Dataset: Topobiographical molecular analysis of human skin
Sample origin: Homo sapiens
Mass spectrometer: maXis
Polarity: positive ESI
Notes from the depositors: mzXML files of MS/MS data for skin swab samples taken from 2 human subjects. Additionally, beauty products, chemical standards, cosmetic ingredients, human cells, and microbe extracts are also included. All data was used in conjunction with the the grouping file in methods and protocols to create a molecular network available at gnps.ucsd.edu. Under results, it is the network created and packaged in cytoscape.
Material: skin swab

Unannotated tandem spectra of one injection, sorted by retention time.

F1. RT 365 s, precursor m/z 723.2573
105.032 : 44
365.131 : 60
381.111 : 999
382.114 : 247
383.111 : 123
384.117 : 42
445.700 : 34

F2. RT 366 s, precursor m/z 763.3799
146.981 : 63
221.056 : 45
321.144 : 47
365.136 : 218
366.139 : 36
421.233 : 999
422.233 : 235
435.091 : 42
436.094 : 33
437.082 : 33
761.221 : 33

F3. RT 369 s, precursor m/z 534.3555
149.058 : 72
188.112 : 70
227.199 : 999
228.204 : 325
239.099 : 62
241.203 : 77
318.156 : 60
365.122 : 75
387.243 : 65
413.249 : 62
435.224 : 80
457.738 : 67
502.867 : 62
525.844 : 390
526.342 : 390
526.845 : 122
528.326 : 145
528.820 : 187
528.861 : 62
531.362 : 300
532.173 : 65
534.356 : 904

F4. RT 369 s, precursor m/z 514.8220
133.083 : 49
155.072 : 41
163.068 : 43
227.201 : 999
228.204 : 292
359.284 : 54
437.236 : 83
447.090 : 54
463.246 : 52
495.320 : 88
495.799 : 63
503.826 : 227
504.328 : 88
506.306 : 90
506.619 : 43
506.810 : 117
507.312 : 74
507.412 : 50
512.269 : 70
512.343 : 319
512.843 : 250
514.817 : 396

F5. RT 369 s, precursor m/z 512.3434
112.088 : 52
133.087 : 71
150.103 : 52
155.068 : 47
171.067 : 69
226.110 : 51
227.201 : 999
228.203 : 96
229.204 : 49
293.676 : 47
452.157 : 52
482.694 : 47
485.275 : 49
492.696 : 52
503.830 : 182
504.334 : 182
504.830 : 62
506.305 : 313
506.497 : 54
506.813 : 111
510.296 : 58
512.342 : 349

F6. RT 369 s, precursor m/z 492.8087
109.100 : 65
133.086 : 125
181.089 : 39
227.200 : 999
228.204 : 277
229.208 : 60
230.109 : 41
300.189 : 37
322.197 : 37
343.295 : 39
359.278 : 46
481.818 : 220
482.320 : 179
482.820 : 109
483.004 : 41
484.293 : 247
484.796 : 174
485.802 : 68
490.329 : 140
490.829 : 163
490.901 : 39
492.806 : 477

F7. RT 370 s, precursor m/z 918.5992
227.201 : 999
228.207 : 135
247.932 : 159
248.920 : 76
319.932 : 107
321.929 : 228
342.924 : 75
431.952 : 100
433.943 : 83
453.950 : 162
454.936 : 142
545.958 : 87
565.962 : 258
566.946 : 87
675.978 : 79
677.976 : 438
678.972 : 178
789.987 : 473
790.994 : 86
808.002 : 93
902.567 : 76
918.600 : 933

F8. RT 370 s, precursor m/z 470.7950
150.133 : 57
164.072 : 55
176.152 : 57
188.074 : 55
227.201 : 999
228.204 : 79
234.062 : 55
238.101 : 69
274.155 : 57
296.165 : 60
363.252 : 69
375.191 : 57
429.187 : 65
459.808 : 137
460.301 : 160
460.807 : 84
462.284 : 295
462.785 : 266
463.282 : 103
463.794 : 55
468.324 : 127
470.793 : 379

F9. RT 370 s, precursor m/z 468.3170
97.098 : 70
129.092 : 73
202.118 : 73
227.201 : 999
228.204 : 220
287.181 : 79
333.243 : 76
343.218 : 131
392.346 : 70
403.167 : 86
426.130 : 134
427.139 : 82
443.235 : 76
449.338 : 79
459.802 : 309
460.301 : 177
460.816 : 89
462.280 : 388
462.686 : 86
462.787 : 156
466.292 : 79
468.314 : 208

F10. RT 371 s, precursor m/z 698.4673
105.032 : 56
111.044 : 107
209.062 : 64
223.148 : 64
227.202 : 999
228.203 : 230
229.212 : 56
245.147 : 59
287.138 : 102
306.731 : 59
327.202 : 54
343.153 : 77
365.133 : 56
387.130 : 64
395.212 : 54
399.179 : 179
460.260 : 74
681.438 : 309
682.444 : 181
683.438 : 77
696.414 : 66
698.467 : 792

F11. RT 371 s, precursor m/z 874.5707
91.055 : 73
99.049 : 53
109.102 : 53
133.087 : 62
227.139 : 62
227.200 : 999
228.207 : 127
367.233 : 53
399.179 : 56
499.307 : 53
525.284 : 76
579.329 : 53
585.244 : 59
601.331 : 59
679.913 : 56
749.904 : 59
791.481 : 45
841.196 : 59
857.538 : 158
864.880 : 56
871.525 : 62
874.573 : 639

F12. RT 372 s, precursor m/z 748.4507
182.069 : 110
190.119 : 115
239.151 : 95
249.144 : 100
255.886 : 110
275.153 : 115
298.246 : 105
331.243 : 115
349.200 : 110
373.110 : 95
377.194 : 135
437.174 : 100
454.850 : 110
526.278 : 105
536.742 : 95
548.478 : 95
593.362 : 115
614.370 : 115
640.369 : 95
745.504 : 146
745.816 : 95
748.455 : 999

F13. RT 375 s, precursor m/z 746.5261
95.082 : 68
117.096 : 62
135.080 : 65
199.102 : 74
199.127 : 68
204.132 : 62
227.201 : 993
228.205 : 189
229.210 : 68
231.112 : 65
239.117 : 59
250.143 : 62
255.236 : 74
322.172 : 68
323.251 : 68
439.234 : 65
474.253 : 68
682.815 : 65
709.224 : 85
729.495 : 177
730.490 : 82
746.526 : 999

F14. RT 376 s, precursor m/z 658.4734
125.062 : 37
133.085 : 37
145.061 : 39
177.110 : 61
182.123 : 40
221.140 : 42
227.200 : 999
227.256 : 49
228.205 : 184
245.117 : 40
255.234 : 39
297.073 : 39
359.273 : 49
384.217 : 37
403.309 : 47
625.891 : 37
640.490 : 40
641.452 : 250
642.451 : 145
643.443 : 49
656.478 : 86
658.474 : 910

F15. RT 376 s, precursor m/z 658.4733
157.121 : 56
177.112 : 42
221.139 : 31
227.201 : 999
228.204 : 134
294.142 : 31
301.143 : 66
353.213 : 39
359.281 : 91
365.152 : 57
383.205 : 86
641.446 : 292
642.450 : 84
644.451 : 31
656.408 : 34
656.487 : 31
658.475 : 737

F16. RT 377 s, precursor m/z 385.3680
97.962 : 34
151.143 : 31
324.098 : 34
324.326 : 999
325.327 : 267
361.904 : 32
383.206 : 77
383.274 : 54
383.415 : 54

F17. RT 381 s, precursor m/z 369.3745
324.327 : 999
325.330 : 221
326.332 : 36

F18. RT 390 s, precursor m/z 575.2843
119.012 : 26
132.928 : 28
142.936 : 67
149.063 : 26
157.106 : 25
195.062 : 34
214.149 : 26
239.084 : 52
243.126 : 33
265.095 : 27
269.249 : 28
287.140 : 39
320.234 : 26
363.241 : 28
367.112 : 27
407.271 : 33
455.332 : 50
471.333 : 43
494.304 : 41
495.314 : 26
573.456 : 33
575.284 : 999

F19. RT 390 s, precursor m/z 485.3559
133.087 : 188
177.115 : 162
320.284 : 98
335.756 : 102
385.738 : 111
392.745 : 218
395.225 : 111
404.234 : 154
442.203 : 115
461.275 : 115
466.393 : 154
476.844 : 598
477.338 : 329
479.321 : 282
479.823 : 282
480.329 : 102
482.404 : 260
483.366 : 137
483.405 : 141
483.802 : 107
483.848 : 559
485.353 : 999

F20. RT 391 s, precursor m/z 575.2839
105.035 : 139
142.938 : 29
149.060 : 41
151.034 : 39
163.076 : 29
193.045 : 33
195.060 : 28
254.143 : 31
257.192 : 38
265.101 : 58
267.181 : 27
274.998 : 26
275.196 : 36
293.220 : 26
455.336 : 51
456.333 : 42
471.322 : 28
491.340 : 27
494.314 : 29
495.320 : 38
573.389 : 31
575.284 : 999

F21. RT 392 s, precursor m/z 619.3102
142.947 : 71
169.196 : 47
180.143 : 39
185.119 : 47
193.048 : 56
193.108 : 44
195.066 : 39
235.201 : 39
243.126 : 37
311.229 : 44
319.222 : 66
331.960 : 51
345.239 : 42
383.290 : 39
496.335 : 49
499.361 : 190
502.814 : 49
516.357 : 46
571.398 : 41
617.180 : 39
617.415 : 58
619.308 : 999

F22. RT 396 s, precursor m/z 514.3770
133.084 : 88
234.991 : 65
259.163 : 57
320.188 : 57
331.177 : 69
342.768 : 65
393.738 : 65
408.205 : 72
414.765 : 69
485.262 : 62
494.317 : 110
495.384 : 86
505.860 : 397
506.370 : 112
506.864 : 98
508.344 : 131
508.852 : 103
509.716 : 74
511.403 : 62
512.416 : 225
512.499 : 60
514.378 : 999

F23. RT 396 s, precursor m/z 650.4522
113.060 : 118
117.093 : 92
133.082 : 153
150.101 : 100
153.982 : 92
177.116 : 92
183.211 : 96
203.176 : 100
210.087 : 96
255.228 : 92
281.238 : 100
296.141 : 109
338.150 : 118
347.152 : 96
472.414 : 118
507.273 : 105
549.838 : 100
568.327 : 92
580.478 : 92
646.499 : 144
648.923 : 92
650.452 : 999

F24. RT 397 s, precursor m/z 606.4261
130.160 : 154
133.091 : 161
155.094 : 200
177.106 : 177
231.121 : 169
253.193 : 161
254.140 : 177
261.109 : 177
276.768 : 154
287.063 : 161
295.696 : 200
429.374 : 177
464.269 : 215
498.836 : 177
502.818 : 184
517.073 : 161
531.256 : 169
582.261 : 161
604.324 : 169
604.382 : 177
604.458 : 169
606.423 : 999

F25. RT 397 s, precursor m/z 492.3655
102.069 : 114
177.110 : 139
221.139 : 265
254.143 : 102
257.246 : 232
283.209 : 110
327.200 : 126
384.231 : 171
385.270 : 106
392.744 : 290
393.251 : 228
395.726 : 130
463.259 : 106
483.848 : 685
484.347 : 693
484.852 : 212
485.360 : 118
486.323 : 290
486.830 : 245
489.316 : 114
490.319 : 192
492.363 : 999

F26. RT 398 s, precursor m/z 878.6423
117.095 : 28
133.086 : 26
138.092 : 32
205.045 : 26
283.263 : 50
321.932 : 30
337.938 : 29
346.245 : 26
353.235 : 32
398.232 : 26
421.205 : 29
459.748 : 28
489.320 : 46
577.268 : 26
604.514 : 29
697.832 : 28
781.525 : 105
782.528 : 113
783.545 : 36
822.605 : 29
861.609 : 57
878.642 : 999

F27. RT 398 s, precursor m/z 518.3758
102.071 : 126
127.152 : 106
128.084 : 203
140.045 : 97
143.019 : 154
183.104 : 101
232.128 : 106
243.214 : 101
322.179 : 116
329.213 : 154
376.146 : 111
397.177 : 101
417.742 : 111
437.240 : 106
449.877 : 111
451.354 : 159
499.364 : 154
506.387 : 101
508.335 : 101
508.886 : 116
516.839 : 116
518.373 : 999

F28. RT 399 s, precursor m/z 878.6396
125.084 : 83
133.085 : 113
134.089 : 68
175.104 : 59
191.192 : 65
194.084 : 59
268.085 : 74
331.199 : 62
444.340 : 59
448.259 : 62
451.211 : 59
599.339 : 95
653.624 : 62
781.404 : 62
781.527 : 261
782.535 : 130
863.613 : 86
871.079 : 68
873.551 : 65
875.533 : 74
876.245 : 74
878.640 : 999

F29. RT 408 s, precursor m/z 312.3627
105.034 : 27
116.986 : 27
161.091 : 29
198.099 : 28
203.182 : 34
236.863 : 28
239.123 : 27
240.240 : 32
244.161 : 27
279.231 : 17
291.248 : 34
310.349 : 46
312.362 : 999

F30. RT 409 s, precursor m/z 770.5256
125.055 : 95
133.085 : 76
145.065 : 84
171.140 : 84
177.110 : 84
221.140 : 84
243.121 : 129
255.231 : 999
256.237 : 167
273.217 : 76
283.261 : 372
309.268 : 84
382.197 : 80
435.234 : 80
467.217 : 87
645.369 : 91
709.398 : 103
753.495 : 346
761.489 : 122
763.976 : 140
768.454 : 95
770.524 : 365

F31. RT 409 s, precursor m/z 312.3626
105.037 : 21
136.996 : 27
147.115 : 19
149.061 : 19
152.108 : 18
155.101 : 23
203.097 : 19
210.038 : 19
211.200 : 18
213.184 : 19
218.036 : 22
228.219 : 18
237.114 : 18
237.144 : 19
251.198 : 22
271.095 : 18
271.278 : 18
279.234 : 21
289.033 : 20
312.362 : 999

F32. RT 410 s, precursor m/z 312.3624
91.057 : 17
127.033 : 16
135.083 : 17
149.061 : 12
157.163 : 14
161.091 : 16
177.161 : 14
188.074 : 15
196.017 : 14
197.118 : 15
213.051 : 17
229.163 : 16
271.262 : 14
273.872 : 16
275.196 : 14
293.202 : 14
295.235 : 16
295.261 : 14
303.273 : 14
310.125 : 14
310.351 : 12
312.362 : 999

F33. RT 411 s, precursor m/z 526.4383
133.087 : 372
134.099 : 50
177.113 : 199
183.209 : 81
184.217 : 81
193.165 : 52
195.121 : 50
202.166 : 50
221.140 : 94
239.152 : 75
255.229 : 65
265.163 : 67
271.258 : 100
283.176 : 59
310.195 : 59
315.287 : 86
316.296 : 59
327.203 : 999
328.205 : 188
509.406 : 993
510.407 : 456
511.411 : 59

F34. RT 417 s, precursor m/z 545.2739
107.085 : 46
117.091 : 48
142.939 : 54
151.111 : 46
164.113 : 46
174.136 : 50
181.083 : 43
181.115 : 46
221.138 : 46
225.127 : 46
257.189 : 41
269.183 : 43
326.185 : 43
329.208 : 46
335.191 : 87
343.203 : 41
396.381 : 43
441.323 : 72
465.378 : 66
491.377 : 56
509.505 : 43
545.271 : 999

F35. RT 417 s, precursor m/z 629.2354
105.038 : 88
106.040 : 74
141.111 : 74
150.055 : 74
155.099 : 77
157.103 : 81
163.075 : 155
165.128 : 74
214.140 : 77
233.217 : 74
261.105 : 74
264.193 : 74
311.176 : 92
344.168 : 81
344.881 : 81
368.336 : 74
382.197 : 77
432.392 : 96
468.244 : 77
515.342 : 81
519.113 : 74
629.235 : 999

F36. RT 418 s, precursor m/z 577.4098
110.072 : 85
112.088 : 81
119.083 : 74
121.102 : 74
135.120 : 78
164.982 : 74
177.092 : 74
255.220 : 103
268.174 : 92
270.241 : 78
271.157 : 74
279.211 : 92
303.186 : 623
379.287 : 92
397.346 : 999
398.349 : 248
416.362 : 131
495.369 : 241
513.386 : 174
575.363 : 106
575.410 : 421
577.405 : 333

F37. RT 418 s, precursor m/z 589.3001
107.012 : 34
191.074 : 40
200.124 : 31
227.125 : 47
282.125 : 61
283.262 : 37
303.183 : 70
371.305 : 48
371.816 : 31
380.302 : 46
380.805 : 87
431.369 : 30
469.347 : 78
510.340 : 34
544.364 : 41
546.361 : 82
547.363 : 37
548.359 : 37
551.363 : 46
552.359 : 51
569.376 : 150
589.299 : 999

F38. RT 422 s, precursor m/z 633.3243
133.084 : 87
147.046 : 109
175.096 : 68
177.112 : 80
191.077 : 73
254.142 : 64
262.718 : 71
265.163 : 92
309.186 : 66
309.279 : 109
311.250 : 64
333.238 : 68
513.380 : 172
514.382 : 80
622.933 : 104
623.438 : 76
625.420 : 87
630.241 : 201
631.407 : 118
631.453 : 66
631.669 : 94
633.325 : 999

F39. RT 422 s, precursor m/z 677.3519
107.963 : 62
127.064 : 62
127.109 : 51
151.111 : 54
177.111 : 57
228.201 : 57
237.064 : 62
239.084 : 54
244.126 : 60
296.733 : 76
301.221 : 54
310.275 : 62
323.247 : 68
397.217 : 57
434.069 : 60
557.402 : 106
558.412 : 165
572.039 : 60
620.223 : 54
675.464 : 125
675.506 : 84
677.352 : 999

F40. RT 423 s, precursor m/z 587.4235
102.071 : 89
124.079 : 72
133.086 : 168
147.047 : 86
165.092 : 89
173.099 : 86
193.187 : 86
264.157 : 75
284.911 : 82
307.135 : 79
329.313 : 79
333.192 : 96
334.147 : 72
409.226 : 130
481.799 : 72
538.341 : 79
544.169 : 79
568.431 : 79
578.911 : 144
579.411 : 233
581.376 : 178
587.421 : 999

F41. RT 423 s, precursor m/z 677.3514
101.023 : 75
125.066 : 81
155.104 : 66
195.054 : 66
201.103 : 78
256.918 : 66
265.106 : 66
297.244 : 81
307.728 : 85
309.324 : 69
318.241 : 72
349.162 : 75
357.252 : 72
425.262 : 85
435.719 : 75
455.230 : 88
557.407 : 204
558.413 : 75
576.427 : 113
597.454 : 116
675.457 : 219
677.352 : 999

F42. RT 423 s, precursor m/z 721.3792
156.889 : 75
177.105 : 79
200.102 : 83
227.205 : 95
230.991 : 75
263.928 : 75
265.102 : 91
271.095 : 79
278.839 : 115
283.262 : 79
312.296 : 87
353.268 : 75
397.264 : 83
421.291 : 91
557.417 : 107
569.322 : 87
601.427 : 218
602.427 : 226
620.444 : 123
701.103 : 91
715.979 : 87
721.377 : 999

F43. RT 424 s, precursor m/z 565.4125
131.076 : 50
133.087 : 141
141.165 : 55
144.078 : 52
155.106 : 61
167.109 : 55
177.113 : 93
438.692 : 50
443.862 : 50
496.255 : 48
514.842 : 55
517.343 : 84
520.682 : 57
539.417 : 50
556.901 : 298
557.403 : 93
557.873 : 55
558.407 : 64
559.373 : 143
559.880 : 178
563.342 : 73
565.409 : 999

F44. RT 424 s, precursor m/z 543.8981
133.083 : 317
145.099 : 112
146.092 : 107
175.100 : 122
177.111 : 170
232.146 : 112
243.152 : 122
274.108 : 112
330.740 : 122
365.194 : 180
436.780 : 117
484.985 : 117
495.340 : 117
518.996 : 122
525.281 : 112
534.886 : 585
535.388 : 161
535.855 : 151
535.887 : 161
537.365 : 268
539.380 : 112
543.905 : 999

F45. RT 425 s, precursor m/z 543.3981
102.068 : 92
124.081 : 56
133.087 : 92
177.112 : 54
191.109 : 69
233.175 : 85
241.184 : 58
287.159 : 58
321.277 : 60
494.869 : 56
510.002 : 73
512.868 : 67
525.373 : 94
534.882 : 277
535.386 : 137
535.595 : 62
535.885 : 110
537.369 : 106
537.865 : 96
540.401 : 65
541.402 : 56
543.397 : 999

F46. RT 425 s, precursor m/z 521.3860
97.096 : 111
102.069 : 94
177.117 : 111
203.182 : 107
221.147 : 141
241.197 : 94
286.214 : 98
296.192 : 94
360.272 : 107
406.757 : 128
414.754 : 98
421.240 : 171
470.349 : 171
472.293 : 94
475.899 : 102
506.856 : 132
512.874 : 500
513.370 : 414
514.381 : 98
515.343 : 235
516.485 : 98
521.381 : 999

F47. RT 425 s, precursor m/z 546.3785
111.080 : 114
133.086 : 148
144.083 : 101
191.079 : 93
198.121 : 114
332.198 : 114
375.194 : 97
422.369 : 101
437.281 : 97
463.259 : 97
527.962 : 101
533.729 : 105
534.882 : 468
535.389 : 438
537.249 : 97
537.362 : 164
537.876 : 143
538.877 : 101
543.397 : 999
543.899 : 780
544.400 : 384
546.380 : 552

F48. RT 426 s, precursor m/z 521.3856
117.090 : 86
133.088 : 124
199.124 : 55
210.112 : 67
232.132 : 55
233.068 : 79
265.167 : 120
283.179 : 57
285.280 : 114
333.190 : 59
377.217 : 57
406.776 : 63
415.257 : 77
417.248 : 79
512.871 : 565
513.375 : 310
513.872 : 157
514.373 : 77
515.350 : 186
515.853 : 106
519.792 : 63
521.385 : 999

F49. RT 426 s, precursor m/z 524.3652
133.086 : 255
179.112 : 172
188.106 : 114
196.092 : 119
298.163 : 114
333.187 : 110
441.161 : 123
457.166 : 159
458.172 : 128
459.167 : 150
512.870 : 269
513.372 : 172
513.879 : 198
515.345 : 176
515.846 : 246
516.356 : 154
521.382 : 612
521.886 : 938
522.262 : 128
522.386 : 370
522.653 : 110
524.364 : 999

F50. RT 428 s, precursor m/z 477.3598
111.115 : 90
133.084 : 74
141.162 : 92
177.113 : 123
221.124 : 74
225.038 : 74
236.120 : 67
252.172 : 74
277.150 : 77
297.079 : 115
325.166 : 77
362.220 : 95
370.744 : 72
373.713 : 67
460.831 : 82
468.842 : 776
469.343 : 284
469.849 : 236
471.325 : 292
471.825 : 236
472.317 : 100
477.358 : 999

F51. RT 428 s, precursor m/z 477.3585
133.085 : 133
177.113 : 78
203.176 : 61
205.096 : 53
277.144 : 78
299.060 : 57
308.150 : 53
370.738 : 106
371.219 : 78
425.320 : 59
457.171 : 53
460.325 : 116
460.925 : 53
463.250 : 63
468.845 : 999
469.345 : 400
469.848 : 200
471.323 : 662
471.821 : 233
472.328 : 100
475.405 : 53
477.360 : 774

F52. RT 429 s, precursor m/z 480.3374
133.085 : 356
201.169 : 287
218.048 : 201
232.125 : 209
243.150 : 225
255.235 : 287
317.705 : 225
363.267 : 194
379.217 : 217
457.182 : 209
468.804 : 263
468.846 : 937
469.348 : 999
469.852 : 279
471.323 : 875
471.828 : 643
472.323 : 356
472.827 : 240
477.357 : 643
477.860 : 372
478.373 : 403
480.339 : 643

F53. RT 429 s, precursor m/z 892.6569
107.087 : 39
109.061 : 28
133.084 : 54
171.136 : 60
177.115 : 38
179.010 : 38
227.124 : 34
227.201 : 42
285.284 : 36
288.030 : 36
309.195 : 41
383.134 : 28
441.273 : 29
611.345 : 23
745.516 : 29
749.310 : 28
875.633 : 99
876.632 : 48
877.640 : 29
891.022 : 32
891.132 : 36
892.655 : 999

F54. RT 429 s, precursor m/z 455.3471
133.086 : 132
210.118 : 94
243.153 : 87
254.147 : 157
274.174 : 87
286.716 : 94
296.185 : 125
321.120 : 87
325.290 : 136
340.206 : 132
427.804 : 90
438.321 : 164
439.315 : 94
446.832 : 999
447.334 : 634
447.835 : 292
449.310 : 588
449.813 : 157
450.016 : 97
450.318 : 132
453.332 : 129
455.347 : 787

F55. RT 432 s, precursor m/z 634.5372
90.054 : 45
120.016 : 45
128.081 : 77
154.009 : 45
169.069 : 48
235.101 : 43
298.145 : 45
304.261 : 506
305.263 : 80
306.264 : 77
308.140 : 59
309.143 : 53
317.213 : 85
353.265 : 999
354.270 : 294
355.272 : 52
359.804 : 48
415.913 : 43
550.362 : 100
568.387 : 48
632.404 : 48
632.468 : 46

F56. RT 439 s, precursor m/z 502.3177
98.070 : 113
101.061 : 96
112.087 : 243
113.060 : 83
117.090 : 96
133.098 : 83
139.075 : 87
141.114 : 999
142.116 : 170
153.092 : 87
172.119 : 87
197.117 : 87
217.153 : 109
224.064 : 104
267.158 : 96
283.266 : 83
296.185 : 83
337.197 : 156
467.339 : 100
482.384 : 130
483.332 : 109
499.375 : 191

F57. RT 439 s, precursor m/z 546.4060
102.067 : 55
103.025 : 50
107.043 : 50
147.046 : 74
175.134 : 66
188.942 : 52
189.073 : 50
197.009 : 52
211.145 : 57
222.154 : 62
241.138 : 59
267.184 : 50
283.261 : 218
284.263 : 71
285.270 : 81
290.221 : 55
309.138 : 55
318.131 : 57
465.199 : 55
528.391 : 52
543.459 : 52
546.406 : 999

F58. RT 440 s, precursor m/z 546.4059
109.108 : 81
137.138 : 124
147.050 : 81
155.069 : 214
165.059 : 86
217.109 : 90
265.270 : 81
277.221 : 94
283.261 : 244
284.268 : 103
298.345 : 94
327.231 : 86
449.346 : 94
495.161 : 94
509.249 : 86
526.439 : 94
526.998 : 107
535.370 : 99
542.955 : 86
543.353 : 86
544.865 : 90
546.403 : 999

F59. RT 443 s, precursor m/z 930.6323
99.045 : 71
199.161 : 65
229.085 : 71
251.040 : 68
261.125 : 68
283.263 : 999
283.303 : 65
284.268 : 266
297.100 : 62
426.243 : 65
429.294 : 78
443.325 : 84
515.203 : 65
515.268 : 104
516.575 : 68
744.442 : 68
847.527 : 81
873.747 : 75
913.597 : 71
928.292 : 68
928.522 : 68
930.632 : 753

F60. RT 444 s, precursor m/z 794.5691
115.114 : 59
156.074 : 44
174.068 : 42
177.110 : 48
277.218 : 44
283.262 : 97
283.342 : 46
284.262 : 44
304.156 : 44
311.293 : 48
371.238 : 48
382.796 : 42
396.361 : 44
396.405 : 42
419.306 : 44
439.317 : 46
538.415 : 46
612.523 : 59
791.609 : 46
792.539 : 52
792.654 : 59
794.568 : 999

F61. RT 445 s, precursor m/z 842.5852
250.917 : 73
283.263 : 999
284.270 : 210
285.267 : 94
285.317 : 66
311.293 : 133
337.130 : 66
341.128 : 73
343.225 : 112
347.170 : 66
353.160 : 70
455.303 : 70
513.309 : 77
515.338 : 66
559.535 : 73
575.420 : 87
597.160 : 70
649.725 : 73
766.469 : 77
784.335 : 73
825.543 : 182
842.581 : 583

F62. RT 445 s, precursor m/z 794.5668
138.087 : 60
173.151 : 63
175.156 : 57
187.109 : 66
196.799 : 63
201.160 : 60
283.263 : 432
284.266 : 103
294.150 : 63
311.296 : 63
312.292 : 60
312.735 : 63
407.305 : 72
544.397 : 72
563.384 : 63
624.643 : 69
731.044 : 69
781.528 : 85
791.503 : 69
792.058 : 66
792.407 : 60
794.571 : 999

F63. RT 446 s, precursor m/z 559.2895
91.056 : 54
107.963 : 48
133.092 : 59
142.941 : 102
177.113 : 59
189.097 : 51
194.164 : 51
204.155 : 48
209.159 : 64
217.159 : 48
309.275 : 71
310.281 : 54
311.283 : 54
327.114 : 54
367.283 : 51
395.265 : 48
395.787 : 48
413.233 : 51
423.800 : 61
441.344 : 48
456.331 : 54
559.287 : 999
